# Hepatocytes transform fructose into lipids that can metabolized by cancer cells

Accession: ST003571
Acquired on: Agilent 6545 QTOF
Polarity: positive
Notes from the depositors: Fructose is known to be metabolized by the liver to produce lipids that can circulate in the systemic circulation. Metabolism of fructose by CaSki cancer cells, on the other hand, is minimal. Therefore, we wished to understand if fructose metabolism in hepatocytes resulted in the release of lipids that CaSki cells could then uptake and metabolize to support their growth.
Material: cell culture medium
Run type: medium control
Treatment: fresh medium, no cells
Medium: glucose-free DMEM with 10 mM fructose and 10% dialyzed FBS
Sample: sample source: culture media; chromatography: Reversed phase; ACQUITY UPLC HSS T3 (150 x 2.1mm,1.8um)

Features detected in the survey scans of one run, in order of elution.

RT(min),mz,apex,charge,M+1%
5.97,440.4,3.3e2,-,-
5.98,902.8,3.3e2,-,-
5.99,484.4,4.7e2,-,-
5.99,1078.8,2.5e2,-,-
6.01,936.6,3.9e2,-,-
6.02,357.4,4.1e2,-,-
6.02,257.3,2.9e2,-,-
6.03,672.4,3.8e2,-,-
6.03,501.4,3.1e2,-,-
6.05,464.4,3.0e2,-,-
6.05,572.4,2.9e2,-,-
6.06,424.4,6.1e2,-,-
6.07,264.9,3.5e2,-,-
6.07,634.5,3.4e2,-,-
6.08,440.4,3.0e2,-,-
6.11,257.3,5.1e2,-,-
6.11,1342.7,2.6e2,-,-
6.11,588.8,3.4e2,-,-
6.11,660.6,3.3e2,-,-
6.15,952.6,3.1e2,-,-
6.18,363.3,3.8e2,-,-
6.21,908.6,3.4e2,-,-
6.23,214.9,4.9e2,-,-
6.23,786.8,3.5e2,-,-
6.23,236.9,2.5e2,-,-
6.24,376.3,6.1e2,-,-
6.24,220.2,5.5e2,-,-
6.26,864.5,3.6e2,-,-
6.26,482.4,3.4e2,-,-
6.27,658.5,4.1e2,-,-
6.28,616.5,3.2e2,-,-
6.28,434.8,2.8e2,-,-
6.29,805.5,3.7e2,-,-
6.29,319.3,3.3e2,-,-
6.31,610.8,4.3e2,-,-
6.31,660.5,2.6e2,-,-
6.34,892.5,4.3e2,-,-
6.34,321.2,3.6e2,-,-
6.34,902.8,3.2e2,-,-
6.35,484.4,4.0e2,-,-
6.35,390.9,2.9e2,-,-
6.35,908.6,3.6e2,-,-
6.36,660.8,3.5e2,-,-
6.36,456.8,2.8e2,-,-
6.37,489.2,4.6e2,-,-
6.37,672.4,3.9e2,-,-
6.37,257.3,3.8e2,-,-
6.37,430.4,3.0e2,-,-
6.38,572.4,4.2e2,-,-
6.40,634.5,3.2e2,-,-
6.41,614.5,5.3e2,-,-
6.41,543.3,3.3e2,-,-
6.42,716.4,4.3e2,-,-
6.42,820.5,3.8e2,-,-
6.42,786.8,2.8e2,-,-
6.43,563.6,6.1e2,-,-
6.43,214.9,4.2e2,-,-
6.43,264.9,3.8e2,-,-
6.43,660.5,3.0e2,-,-
6.43,808.8,2.9e2,-,-
6.44,776.5,3.0e2,-,-
6.45,439.4,4.9e2,-,-
6.45,588.8,3.7e2,-,-
6.46,453.4,3.7e2,-,-
6.46,616.5,3.2e2,-,-
6.46,678.5,2.9e2,-,-
6.47,1166.7,4.8e2,-,-
6.47,515.4,3.7e2,-,-
6.48,1012.7,3.1e2,-,-
6.49,836.8,2.6e2,-,-
6.50,952.6,4.0e2,-,-
6.50,462.8,3.4e2,-,-
6.54,610.8,3.7e2,-,-
6.55,486.3,3.3e2,-,-
6.55,237.0,3.4e2,-,-
6.55,501.4,2.7e2,-,-
6.63,565.4,3.0e2,-,-
6.63,390.9,2.9e2,-,-
6.64,528.4,4.1e2,-,-
6.65,521.3,3.4e2,-,-
6.65,572.4,3.0e2,-,-
6.65,1012.7,2.6e2,-,-
6.66,236.9,3.2e2,-,-
6.69,440.4,3.2e2,-,-
6.69,952.6,3.1e2,-,-
6.69,936.6,3.0e2,-,-
6.71,293.3,5.1e2,-,-
6.71,1298.7,3.0e2,-,-
6.71,456.8,2.8e2,-,-
6.74,434.8,3.7e2,-,-
6.74,425.2,3.0e2,-,-
6.77,820.5,3.9e2,-,-
6.77,660.6,3.5e2,-,-
6.78,908.6,4.3e2,-,-
6.78,616.5,4.1e2,-,-
6.78,236.9,3.1e2,-,-
6.79,321.2,3.8e2,-,-
6.79,214.9,3.2e2,-,-
6.79,776.5,2.9e2,-,-
6.79,264.9,3.4e2,-,-
6.79,678.5,2.8e2,-,-
6.81,512.3,3.9e2,-,-
6.81,257.3,3.1e2,-,-
6.82,1320.7,3.4e2,-,-
6.82,588.8,3.4e2,-,-
6.84,515.4,2.8e2,-,-
6.84,438.4,5.9e2,-,-
6.84,412.9,4.8e2,-,-
6.84,864.5,4.0e2,-,-
6.84,634.4,3.5e2,-,-
6.85,672.4,3.7e2,-,-
6.85,564.6,2.6e2,-,-
6.87,952.6,2.8e2,-,-
6.88,776.5,2.8e2,-,-
6.89,434.8,3.7e2,-,-
6.90,1342.7,3.2e2,-,-
6.91,236.9,3.0e2,-,-
6.93,836.8,3.9e2,-,-
6.93,936.6,2.4e2,-,-
6.95,394.4,3.5e2,-,-
6.95,786.8,3.1e2,-,-
6.97,543.3,3.1e2,-,-
6.99,588.8,3.1e2,-,-
7.00,528.9,3.5e2,-,-
7.00,1012.7,3.1e2,-,-
7.00,672.4,2.9e2,-,-
7.02,1342.7,2.9e2,-,-
7.03,284.3,3.0e2,-,-
7.03,411.2,3.8e2,-,-
7.04,936.6,2.9e2,-,-
7.05,786.8,2.8e2,-,-
7.06,1298.7,3.1e2,-,-
7.07,394.4,4.1e2,-,-
7.08,498.3,3.4e2,-,-
7.08,1166.7,4.0e2,-,-
7.10,588.8,3.7e2,-,-
7.12,264.9,4.1e2,-,-
7.12,952.6,3.5e2,-,-
7.13,257.3,3.6e2,-,-
7.15,590.4,3.3e2,-,-
7.18,434.8,3.9e2,-,-
7.18,660.5,3.1e2,-,-
7.18,1342.7,3.0e2,-,-
7.21,440.4,3.9e2,-,-
7.22,820.5,3.6e2,-,-
7.22,660.8,2.6e2,-,-
7.23,716.4,3.9e2,-,-
7.23,572.4,3.5e2,-,-
7.23,952.6,2.8e2,-,-
7.23,632.8,2.5e2,-,-
7.23,292.3,4.0e2,-,-
7.23,672.4,3.5e2,-,-
7.23,1012.7,2.7e2,-,-
7.24,1320.7,3.5e2,-,-
7.26,528.4,3.5e2,-,-
7.34,1012.7,2.6e2,-,-
7.35,460.5,3.6e2,-,-
7.36,588.8,4.3e2,-,-
7.36,484.4,3.1e2,-,-
7.37,776.5,2.6e2,-,-
7.37,836.8,3.6e2,-,-
7.37,434.8,3.4e2,-,-
7.42,820.5,3.7e2,-,-
7.42,640.3,3.4e2,-,-
7.42,425.2,3.2e2,-,-
7.43,528.4,4.3e2,-,-
7.43,683.3,4.1e2,-,-
7.43,892.5,4.0e2,-,-
7.43,697.3,3.9e2,-,-
7.44,676.3,5.3e2,-,-
7.46,430.4,4.1e2,-,-
7.49,572.4,3.4e2,-,-
7.51,716.4,3.6e2,-,-
7.51,610.8,3.3e2,-,-
7.52,660.8,3.4e2,-,-
7.53,235.2,5.8e2,-,-
7.53,864.5,3.6e2,-,-
7.53,616.5,3.3e2,-,-
7.53,1320.7,3.3e2,-,-
7.53,936.6,2.7e2,-,-
7.54,214.9,4.4e2,-,-
7.55,584.5,4.3e2,-,-
7.55,1012.7,3.4e2,-,-
7.56,565.4,3.2e2,-,-
7.59,908.6,2.7e2,-,-
7.61,257.3,4.6e2,-,-
7.62,484.4,4.1e2,-,-
7.62,820.5,4.5e2,-,-
7.63,412.9,5.8e2,-,-
7.63,616.5,3.2e2,-,-
7.63,632.8,3.0e2,-,-
7.63,390.9,2.9e2,-,-
7.63,281.3,2.9e2,-,-
7.64,430.4,5.7e2,-,-
7.67,425.2,4.3e2,-,-
7.68,354.3,2.8e2,-,-
7.70,660.5,3.1e2,-,-
7.70,528.9,2.5e2,-,-
7.71,660.8,4.0e2,-,-
7.71,1100.8,3.0e2,-,-
7.72,584.5,4.3e2,-,-
7.72,236.9,3.2e2,-,-
7.74,836.8,2.9e2,-,-
7.76,616.5,3.6e2,-,-
7.76,484.4,2.8e2,-,-
7.79,908.6,3.4e2,-,-
7.79,786.8,2.4e2,-,-
7.81,770.5,3.3e2,-,-
7.82,756.4,4.9e2,-,-
7.82,496.4,4.5e2,-,-
7.82,660.5,3.3e2,-,-
7.83,892.5,4.1e2,-,-
7.83,484.4,4.0e2,-,-
7.83,1100.8,2.7e2,-,-
7.85,434.8,4.2e2,-,-
7.85,540.4,3.9e2,-,-
7.87,864.5,3.6e2,-,-
7.87,610.8,3.5e2,-,-
7.89,214.9,3.6e2,-,-
7.89,616.5,3.6e2,-,-
7.89,588.8,3.3e2,-,-
7.90,285.2,3.8e2,-,-
7.91,440.4,3.4e2,-,-
7.94,528.9,2.5e2,-,-
7.97,936.6,2.5e2,-,-
7.99,990.7,5.7e2,-,-
7.99,1188.7,2.6e2,-,-
8.00,672.4,3.1e2,-,-
8.00,864.5,2.8e2,-,-
8.00,660.7,3.7e2,-,-
8.01,786.8,3.1e2,-,-
8.02,660.7,3.1e2,-,-
8.02,390.9,2.8e2,-,-
8.03,452.4,4.0e2,-,-
8.03,572.4,3.6e2,-,-
8.04,820.5,3.1e2,-,-
8.05,376.3,5.1e2,-,-
8.05,528.9,2.9e2,-,-
8.05,281.3,2.3e2,-,-
8.08,484.4,3.0e2,-,-
8.10,336.3,4.6e2,-,-
8.13,1100.8,2.9e2,-,-
8.13,908.6,2.6e2,-,-
8.15,864.5,2.6e2,-,-
8.16,616.5,3.0e2,-,-
8.18,336.3,2.7e2,-,-
8.19,1012.7,3.8e2,-,-
8.20,236.9,3.5e2,-,-
8.20,257.3,3.4e2,-,-
8.24,298.3,4.7e2,-,-
8.25,336.3,5.5e2,-,-
8.25,440.4,3.0e2,-,-
8.28,390.9,4.2e2,-,-
8.30,733.5,3.4e2,-,-
8.30,892.5,3.4e2,-,-
8.34,678.5,2.9e2,-,-
8.34,776.5,2.6e2,-,-
8.35,660.8,4.6e2,-,-
8.35,528.4,4.4e2,-,-
8.36,712.0,3.2e2,-,-
8.37,456.8,3.4e2,-,-
8.37,820.5,2.7e2,-,-
8.37,236.9,2.6e2,-,-
8.39,711.5,4.5e2,-,-
8.39,836.8,3.9e2,-,-
8.39,281.3,2.4e2,-,-
8.40,1188.7,3.0e2,-,-
8.42,484.4,3.9e2,-,-
8.43,456.8,3.9e2,-,-
8.44,564.6,2.7e2,-,-
8.45,440.4,3.2e2,-,-
8.47,689.5,4.9e2,-,-
8.47,820.5,2.9e2,-,-
8.48,214.9,4.2e2,-,-
8.49,588.8,3.3e2,-,-
8.50,864.5,3.4e2,-,-
8.52,672.4,3.6e2,-,-
8.52,936.6,3.3e2,-,-
8.54,257.3,5.0e2,-,-
8.54,668.0,4.1e2,-,-
8.55,632.8,3.3e2,-,-
8.58,716.4,4.1e2,-,-
8.59,672.4,3.6e2,-,-
8.59,528.9,2.6e2,-,-
8.60,572.4,3.6e2,-,-
8.61,892.5,3.7e2,-,-
8.66,1188.7,2.9e2,-,-
8.67,936.6,2.7e2,-,-
8.68,624.0,5.6e2,-,-
8.69,864.5,3.2e2,-,-
8.70,808.8,3.0e2,-,-
8.71,236.9,3.8e2,-,-
8.71,610.8,3.8e2,-,-
8.71,616.5,3.5e2,-,-
8.71,908.6,3.4e2,-,-
8.78,748.8,5.9e2,-,-
8.79,601.9,5.7e2,-,-
8.79,214.9,3.6e2,-,-
8.80,716.4,4.0e2,-,-
8.81,265.3,3.1e2,-,-
8.82,1320.7,3.4e2,-,-
8.83,440.4,2.4e2,-,-
8.85,660.5,3.1e2,-,-
8.86,588.8,3.9e2,-,-
8.87,610.8,3.6e2,-,-
8.88,257.3,4.2e2,-,-
8.88,579.9,4.7e2,-,-
8.88,1342.7,2.9e2,-,-
8.89,221.2,4.6e2,-,-
8.89,209.2,3.6e2,-,-
8.90,836.8,4.3e2,-,-
8.91,858.7,2.5e2,-,-
8.93,266.2,6.0e2,-,-
8.93,488.5,4.5e2,-,-
8.95,555.2,4.1e2,-,-
8.96,936.6,2.3e2,-,-
8.97,892.5,4.0e2,-,-
8.98,236.9,3.4e2,-,-
8.98,224.9,3.9e2,-,-
8.99,214.9,4.3e2,-,-
8.99,1188.7,2.5e2,-,-
9.00,557.9,5.2e2,-,-
9.00,588.8,3.0e2,-,-
9.00,908.6,2.7e2,-,-
9.01,257.3,3.9e2,-,-
9.02,864.5,3.2e2,-,-
9.05,440.4,3.3e2,-,-
9.07,616.5,3.6e2,-,-
9.07,572.4,3.7e2,-,-
9.07,660.5,3.2e2,-,-
9.08,682.8,2.4e2,-,-
9.10,528.4,3.8e2,-,-
9.10,236.9,3.6e2,-,-
9.11,574.4,4.4e2,-,-
9.11,936.6,3.2e2,-,-
9.12,632.8,3.7e2,-,-
9.14,814.8,6.3e2,-,-
9.17,704.5,2.5e2,-,-
9.17,672.4,2.7e2,-,-
9.18,513.4,5.4e2,-,-
9.18,456.8,3.3e2,-,-
9.19,660.5,2.4e2,-,-
9.22,660.8,4.4e2,-,-
9.22,484.4,3.5e2,-,-
9.26,491.4,5.5e2,-,-
9.27,964.7,3.1e2,-,-
9.28,748.8,6.3e2,-,-
9.28,610.8,3.9e2,-,-
9.28,257.3,3.5e2,-,-
9.31,660.5,3.4e2,-,-
9.35,748.8,6.2e2,-,-
9.35,716.4,3.9e2,-,-
9.35,849.5,2.6e2,-,-
9.38,236.9,3.5e2,-,-
9.41,936.6,3.4e2,-,-
9.41,726.8,4.4e2,-,-
9.41,892.5,3.8e2,-,-
9.41,224.9,3.5e2,-,-
9.44,181.2,3.9e2,-,-
9.45,193.2,5.2e2,-,-
9.45,175.1,4.2e2,-,-
9.45,198.2,4.1e2,-,-
9.46,227.2,2.8e2,-,-
9.46,244.2,4.7e2,-,-
9.46,226.2,4.6e2,-,-
9.46,590.4,2.7e2,-,-
9.48,836.8,5.0e2,-,-
9.48,266.2,3.9e2,-,-
9.48,554.3,3.0e2,-,-
9.48,447.3,3.0e2,-,-
9.49,876.7,4.5e2,-,-
9.49,453.2,3.3e2,-,-
9.50,540.3,5.4e2,-,-
9.50,229.2,3.4e2,-,-
9.51,334.3,4.7e2,-,-
9.51,858.7,3.8e2,-,-
9.51,1166.7,3.4e2,-,-
9.51,1188.7,2.9e2,-,-
9.52,257.3,3.8e2,-,-
9.52,456.8,3.6e2,-,-
9.53,892.5,4.1e2,-,-
9.55,484.4,4.3e2,-,-
9.55,528.4,3.6e2,-,-
9.56,936.6,2.7e2,-,-
9.58,672.4,3.1e2,-,-
9.58,682.8,3.1e2,-,-
9.59,704.5,2.9e2,-,-
9.60,214.9,5.0e2,-,-
9.61,832.6,4.8e2,-,-
9.61,265.3,3.4e2,-,-
9.65,572.4,3.9e2,-,-
9.65,1144.7,3.0e2,-,-
9.66,440.4,2.9e2,-,-
9.66,672.4,3.0e2,-,-
9.66,390.9,2.4e2,-,-
9.67,610.8,4.4e2,-,-
9.68,748.8,5.4e2,-,-
9.68,1034.7,3.0e2,-,-
9.70,703.5,2.9e2,-,-
9.73,448.4,3.1e2,-,-
